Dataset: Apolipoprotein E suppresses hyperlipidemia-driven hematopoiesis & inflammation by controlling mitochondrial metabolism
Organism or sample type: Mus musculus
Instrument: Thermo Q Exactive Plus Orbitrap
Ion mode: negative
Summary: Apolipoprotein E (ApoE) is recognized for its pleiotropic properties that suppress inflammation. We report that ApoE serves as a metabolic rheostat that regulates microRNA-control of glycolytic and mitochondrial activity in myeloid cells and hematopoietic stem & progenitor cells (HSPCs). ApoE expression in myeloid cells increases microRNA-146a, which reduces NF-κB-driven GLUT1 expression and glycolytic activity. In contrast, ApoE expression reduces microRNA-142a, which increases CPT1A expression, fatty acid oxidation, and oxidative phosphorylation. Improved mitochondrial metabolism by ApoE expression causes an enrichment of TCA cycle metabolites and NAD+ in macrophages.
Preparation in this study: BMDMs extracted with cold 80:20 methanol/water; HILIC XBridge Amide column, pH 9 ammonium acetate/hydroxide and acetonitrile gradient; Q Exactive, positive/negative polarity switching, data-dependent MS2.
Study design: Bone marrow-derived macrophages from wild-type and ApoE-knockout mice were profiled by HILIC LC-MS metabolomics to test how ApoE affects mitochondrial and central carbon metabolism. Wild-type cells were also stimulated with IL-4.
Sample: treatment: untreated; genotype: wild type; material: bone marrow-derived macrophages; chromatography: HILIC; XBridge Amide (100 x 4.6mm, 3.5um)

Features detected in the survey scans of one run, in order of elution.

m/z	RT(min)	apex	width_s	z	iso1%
243.046	17.51	7.9e4	51	-	-
192.968	17.51	7.7e4	31	-	-
283.086	17.51	5.3e4	35	-	-
116.929	17.54	8.1e5	10	-	-
300.068	17.54	1.9e5	56	-	-
342.079	17.54	1.5e5	59	-	-
315.068	17.54	7.1e4	37	-	-
134.950	17.54	7.0e4	28	-	-
158.912	17.57	9.5e4	9	-	-
351.112	17.57	5.3e4	56	-	-
289.052	17.57	4.1e4	90	-	-
302.065	17.60	7.4e4	45	-	-
60.020	17.60	4.7e4	21	-	-
398.105	17.63	2.3e5	58	-	-
328.063	17.63	8.1e4	56	-	-
130.957	17.69	1.0e6	9	-	-
400.102	17.69	8.0e4	47	-	-
125.900	17.72	1.2e5	12	-	-
137.892	17.72	4.1e4	80	-	-
116.929	17.75	8.2e5	38	-	-
158.912	17.75	1.2e5	14	-	-
278.011	17.75	5.0e4	38	-	-
134.895	17.77	9.4e5	19	-	-
133.053	17.77	1.4e5	61	-	-
141.011	17.77	1.1e5	31	-	-
125.900	17.89	1.0e5	10	-	-
141.012	17.89	1.0e5	52	-	-
61.020	17.89	4.6e4	16	-	-
154.996	17.95	1.3e5	111	-	-
208.925	17.95	4.8e4	77	-	-
155.054	17.95	4.3e4	73	-	-
122.025	17.98	8.5e4	9	-	-
119.020	18.01	4.5e4	22	-	-
130.957	18.06	1.0e6	24	-	-
60.020	18.09	5.9e4	40	-	-
125.900	18.12	1.3e5	24	-	-
76.970	18.12	8.3e4	19	-	-
178.843	18.18	4.1e4	38	-	-
119.031	18.21	8.3e4	168	-	-
140.972	18.21	4.4e4	60	-	-
154.996	18.29	1.3e5	59	-	-
130.957	18.32	1.0e6	14	-	-
118.899	18.38	4.4e4	24	-	-
160.908	18.38	4.1e4	35	-	-
94.981	18.44	1.1e6	147	-	-
134.895	18.44	8.7e5	10	-	-
130.957	18.47	1.1e6	14	-	-
158.912	18.47	1.3e5	57	-	-
125.900	18.47	1.3e5	12	-	-
116.929	18.49	8.2e5	29	-	-
154.996	18.52	1.2e5	34	-	-
210.939	18.52	6.4e4	15	-	-
119.031	18.55	9.7e4	71	-	-
172.950	18.55	4.3e4	17	-	-
122.025	18.67	1.0e5	40	-	-
130.957	18.89	1.1e6	9	-	-
